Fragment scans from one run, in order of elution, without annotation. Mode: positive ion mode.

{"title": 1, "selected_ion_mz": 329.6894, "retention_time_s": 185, "mass_to_charge": [89.061, 90.062, 91.075, 133.086, 144.078, 145.081, 165.020, 166.087, 177.116, 188.105, 189.097, 210.113, 217.095, 221.137, 265.170, 266.054, 294.074, 328.133], "height": [100, 21, 11, 54, 38, 15, 7, 45, 24, 19, 7, 12, 9, 31, 10, 8, 7, 10]}

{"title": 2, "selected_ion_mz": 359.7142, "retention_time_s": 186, "mass_to_charge": [89.060, 133.085, 144.077, 163.028, 166.091, 177.114, 188.104, 189.044, 207.054, 210.116, 232.131, 233.069, 251.082, 277.095, 337.169, 337.674, 351.203, 351.704], "height": [100, 68, 34, 13, 50, 25, 53, 12, 13, 42, 18, 25, 16, 13, 20, 13, 52, 23]}

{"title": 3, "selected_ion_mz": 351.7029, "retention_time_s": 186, "mass_to_charge": [87.046, 89.059, 90.063, 122.065, 133.086, 134.086, 144.077, 153.086, 166.090, 173.077, 175.098, 177.112, 188.103, 210.117, 221.138, 232.130, 283.177, 349.181], "height": [4, 100, 5, 3, 65, 4, 74, 3, 76, 3, 6, 36, 43, 21, 9, 9, 6, 5]}

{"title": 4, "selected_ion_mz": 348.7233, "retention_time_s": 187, "mass_to_charge": [80.054, 89.060, 90.062, 102.067, 124.080, 133.086, 144.076, 155.100, 166.091, 168.110, 177.113, 178.118, 188.105, 199.127, 210.117, 221.139, 265.167, 340.207], "height": [7, 100, 5, 8, 8, 73, 17, 20, 30, 6, 48, 5, 10, 8, 7, 19, 5, 6]}

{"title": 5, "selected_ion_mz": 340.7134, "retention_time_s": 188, "mass_to_charge": [80.055, 87.044, 89.060, 90.064, 102.067, 111.075, 115.076, 124.081, 133.086, 134.088, 146.095, 155.099, 164.110, 168.111, 177.111, 199.126, 221.138, 309.178], "height": [11, 5, 100, 5, 20, 4, 3, 25, 84, 7, 13, 24, 3, 5, 46, 4, 14, 3]}

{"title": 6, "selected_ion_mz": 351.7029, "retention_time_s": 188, "mass_to_charge": [85.067, 89.060, 90.064, 133.085, 144.077, 153.081, 166.091, 177.112, 188.102, 210.117, 221.140, 232.130, 254.142, 261.131, 283.169, 331.162, 349.003, 349.189], "height": [6, 100, 12, 46, 82, 10, 71, 50, 25, 14, 13, 10, 6, 5, 8, 6, 5, 7]}

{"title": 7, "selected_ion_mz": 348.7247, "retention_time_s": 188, "mass_to_charge": [80.055, 89.060, 124.083, 133.085, 144.078, 146.093, 155.098, 166.088, 168.109, 177.113, 186.120, 195.125, 199.125, 221.138, 243.156, 283.174, 309.185, 340.203], "height": [23, 100, 10, 57, 28, 17, 28, 16, 15, 56, 7, 10, 8, 11, 11, 10, 7, 11]}

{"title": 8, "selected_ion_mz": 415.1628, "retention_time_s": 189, "mass_to_charge": [191.038, 207.055, 226.075, 227.059, 229.029, 231.055, 245.074, 263.078, 264.089, 277.098, 344.124, 370.681, 381.197, 381.692, 392.184, 392.705, 393.196, 415.162], "height": [12, 10, 10, 20, 10, 12, 29, 50, 18, 12, 12, 13, 33, 15, 55, 18, 11, 100]}

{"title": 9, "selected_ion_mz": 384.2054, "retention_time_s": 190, "mass_to_charge": [89.059, 133.084, 134.090, 144.077, 166.090, 177.113, 188.102, 210.117, 218.101, 221.140, 232.128, 233.139, 373.213, 373.720, 381.698, 382.199, 382.703, 384.205], "height": [6, 3, 1, 2, 4, 2, 2, 2, 1, 1, 1, 1, 3, 1, 4, 3, 1, 100]}

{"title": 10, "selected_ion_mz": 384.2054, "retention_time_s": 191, "mass_to_charge": [89.060, 90.063, 131.070, 133.086, 144.077, 163.028, 166.090, 177.113, 188.102, 210.116, 265.166, 373.217, 373.714, 381.207, 381.693, 382.197, 382.697, 384.205], "height": [8, 1, 1, 4, 2, 1, 2, 1, 3, 3, 1, 1, 2, 1, 2, 3, 1, 100]}

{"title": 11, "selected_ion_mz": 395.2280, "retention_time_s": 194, "mass_to_charge": [87.045, 89.060, 102.066, 133.085, 144.076, 155.100, 166.091, 175.095, 177.113, 188.104, 199.126, 210.113, 221.137, 243.151, 254.145, 265.167, 384.233, 391.193], "height": [6, 100, 10, 59, 56, 19, 48, 7, 36, 28, 6, 8, 9, 7, 7, 7, 7, 7]}

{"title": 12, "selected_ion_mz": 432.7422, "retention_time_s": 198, "mass_to_charge": [89.060, 133.087, 144.069, 161.047, 166.094, 177.111, 188.990, 190.962, 217.100, 247.095, 260.143, 279.138, 309.187, 384.742, 402.226, 415.268, 424.230, 430.250], "height": [53, 96, 35, 30, 66, 57, 36, 30, 34, 36, 49, 42, 34, 32, 53, 50, 100, 37]}

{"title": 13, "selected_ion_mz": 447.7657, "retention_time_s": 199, "mass_to_charge": [89.060, 90.065, 133.087, 144.075, 166.092, 177.113, 188.103, 210.113, 221.140, 232.130, 254.137, 276.156, 425.224, 428.253, 436.778, 439.257, 439.755, 440.255], "height": [100, 12, 77, 22, 52, 55, 28, 24, 21, 34, 26, 13, 15, 17, 13, 68, 29, 12]}

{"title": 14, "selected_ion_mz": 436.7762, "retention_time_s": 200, "mass_to_charge": [80.054, 89.060, 102.066, 103.040, 124.081, 133.086, 144.078, 166.090, 177.113, 188.103, 199.126, 210.117, 221.140, 243.151, 265.169, 428.263, 428.768, 435.214], "height": [13, 82, 8, 9, 10, 100, 30, 49, 35, 28, 37, 19, 36, 11, 14, 10, 7, 11]}

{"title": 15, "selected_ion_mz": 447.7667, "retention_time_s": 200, "mass_to_charge": [89.060, 133.085, 144.076, 166.090, 177.111, 188.104, 191.090, 210.116, 221.136, 232.134, 233.071, 254.146, 276.160, 353.224, 428.263, 436.776, 439.253, 439.755], "height": [87, 100, 16, 27, 52, 43, 8, 40, 22, 10, 9, 20, 9, 10, 22, 11, 80, 41]}

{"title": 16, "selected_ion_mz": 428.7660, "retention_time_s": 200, "mass_to_charge": [80.052, 87.043, 89.060, 90.063, 102.067, 111.072, 124.080, 131.071, 133.086, 134.088, 146.094, 155.100, 168.107, 177.114, 199.127, 219.125, 221.136, 239.152], "height": [5, 12, 94, 6, 12, 5, 30, 12, 100, 5, 12, 47, 5, 65, 28, 5, 25, 6]}

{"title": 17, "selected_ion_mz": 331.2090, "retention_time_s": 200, "mass_to_charge": [111.049, 173.079, 174.072, 193.048, 195.039, 218.065, 227.133, 240.117, 266.175, 267.105, 274.807, 275.174, 304.085, 305.103, 313.150, 329.111, 329.193, 331.209], "height": [2, 1, 2, 1, 2, 1, 2, 2, 1, 2, 2, 2, 2, 1, 1, 3, 12, 100]}

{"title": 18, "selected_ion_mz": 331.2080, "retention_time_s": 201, "mass_to_charge": [113.089, 126.085, 162.133, 174.092, 203.181, 207.127, 215.127, 227.100, 233.069, 254.162, 264.962, 305.153, 313.148, 317.067, 319.165, 329.145, 329.192, 331.208], "height": [1, 2, 2, 2, 2, 1, 2, 2, 1, 1, 1, 3, 2, 2, 3, 4, 12, 100]}

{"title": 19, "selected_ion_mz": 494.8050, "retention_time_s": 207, "mass_to_charge": [80.053, 87.043, 89.059, 90.063, 107.069, 124.080, 131.070, 133.086, 146.098, 155.100, 164.107, 168.106, 177.112, 199.127, 221.137, 222.142, 239.156, 243.154], "height": [5, 13, 81, 6, 5, 12, 6, 100, 8, 33, 5, 5, 62, 12, 28, 5, 5, 7]}

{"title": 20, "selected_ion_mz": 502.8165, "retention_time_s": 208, "mass_to_charge": [89.060, 133.085, 144.082, 155.100, 166.093, 177.111, 188.102, 199.124, 221.134, 232.133, 243.151, 254.150, 265.167, 309.192, 459.274, 483.286, 494.306, 501.255], "height": [100, 95, 11, 16, 12, 70, 50, 20, 17, 28, 17, 19, 16, 12, 11, 12, 11, 13]}

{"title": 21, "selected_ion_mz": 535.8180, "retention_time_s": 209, "mass_to_charge": [89.061, 90.062, 133.087, 134.089, 144.081, 166.092, 177.109, 188.106, 193.049, 210.119, 232.130, 254.145, 265.163, 331.174, 525.337, 527.307, 527.812, 533.339], "height": [43, 16, 83, 28, 25, 41, 23, 16, 16, 45, 26, 32, 30, 18, 17, 100, 47, 21]}

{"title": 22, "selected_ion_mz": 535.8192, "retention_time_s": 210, "mass_to_charge": [89.060, 131.071, 133.085, 134.086, 144.078, 166.089, 177.112, 188.100, 199.124, 210.116, 232.127, 239.117, 254.146, 287.152, 524.829, 527.303, 527.807, 535.815], "height": [100, 18, 72, 12, 19, 29, 53, 14, 13, 16, 29, 13, 22, 12, 22, 45, 32, 59]}

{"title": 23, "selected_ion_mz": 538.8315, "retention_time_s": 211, "mass_to_charge": [80.054, 89.059, 102.068, 111.072, 117.092, 124.080, 133.086, 146.092, 155.099, 168.109, 175.100, 177.113, 178.113, 199.124, 221.138, 243.151, 265.161, 283.177], "height": [18, 73, 10, 4, 5, 12, 100, 5, 22, 5, 8, 46, 5, 25, 54, 13, 5, 5]}

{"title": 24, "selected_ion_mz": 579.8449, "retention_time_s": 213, "mass_to_charge": [89.059, 133.085, 166.090, 177.111, 188.105, 210.110, 221.138, 232.128, 254.142, 276.156, 298.174, 568.858, 569.350, 571.334, 571.838, 572.338, 577.878, 579.845], "height": [47, 57, 17, 28, 13, 16, 10, 16, 15, 10, 18, 16, 10, 64, 27, 13, 11, 100]}

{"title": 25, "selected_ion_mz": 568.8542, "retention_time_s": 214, "mass_to_charge": [89.060, 133.086, 134.088, 144.078, 166.090, 177.113, 188.104, 190.119, 210.116, 221.138, 232.131, 243.153, 254.142, 255.134, 265.166, 295.697, 558.314, 567.302], "height": [68, 100, 8, 22, 41, 64, 14, 8, 22, 30, 35, 10, 12, 6, 8, 7, 8, 41]}

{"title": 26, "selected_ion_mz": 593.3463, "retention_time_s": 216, "mass_to_charge": [89.059, 90.064, 131.070, 133.085, 134.089, 144.074, 155.097, 166.089, 177.113, 188.104, 210.116, 221.139, 232.130, 254.138, 276.154, 298.170, 590.319, 591.372], "height": [53, 11, 14, 100, 12, 14, 10, 27, 54, 35, 22, 29, 31, 9, 8, 11, 15, 11]}

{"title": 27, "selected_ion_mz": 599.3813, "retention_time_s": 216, "mass_to_charge": [89.059, 133.084, 144.075, 177.113, 199.125, 210.115, 221.141, 276.157, 295.697, 298.171, 301.182, 590.870, 591.372, 593.347, 593.849, 594.348, 597.333, 599.382], "height": [100, 66, 15, 42, 12, 20, 38, 19, 12, 18, 11, 21, 14, 41, 34, 13, 14, 27]}

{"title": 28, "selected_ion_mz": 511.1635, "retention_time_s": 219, "mass_to_charge": [75.046, 117.084, 176.049, 177.119, 193.050, 255.103, 275.058, 276.061, 293.071, 294.078, 309.191, 311.080, 312.069, 374.184, 412.180, 420.410, 494.305, 511.165], "height": [6, 7, 7, 9, 7, 6, 43, 9, 100, 10, 7, 34, 6, 6, 7, 7, 7, 77]}

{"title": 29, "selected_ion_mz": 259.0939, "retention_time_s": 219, "mass_to_charge": [81.036, 114.945, 123.081, 132.950, 153.053, 163.003, 197.114, 199.065, 210.024, 219.939, 232.106, 259.097], "height": [7, 5, 6, 8, 4, 6, 5, 5, 7, 4, 7, 100]}

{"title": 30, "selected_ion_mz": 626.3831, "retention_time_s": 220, "mass_to_charge": [89.059, 133.085, 177.112, 221.138, 243.151, 245.937, 246.920, 247.936, 269.934, 287.946, 323.165, 394.969, 477.988, 478.997, 541.011, 622.039, 623.032, 624.036], "height": [13, 8, 4, 3, 4, 6, 5, 4, 3, 3, 7, 5, 3, 3, 7, 6, 100, 30]}

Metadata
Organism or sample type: Homo sapiens
Instrument: maXis impact HD
Extract: 90% ethanol-water
Material: stool (fecal swab)
Method: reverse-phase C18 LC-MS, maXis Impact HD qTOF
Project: American Gut Phase 1 - Metabolomics
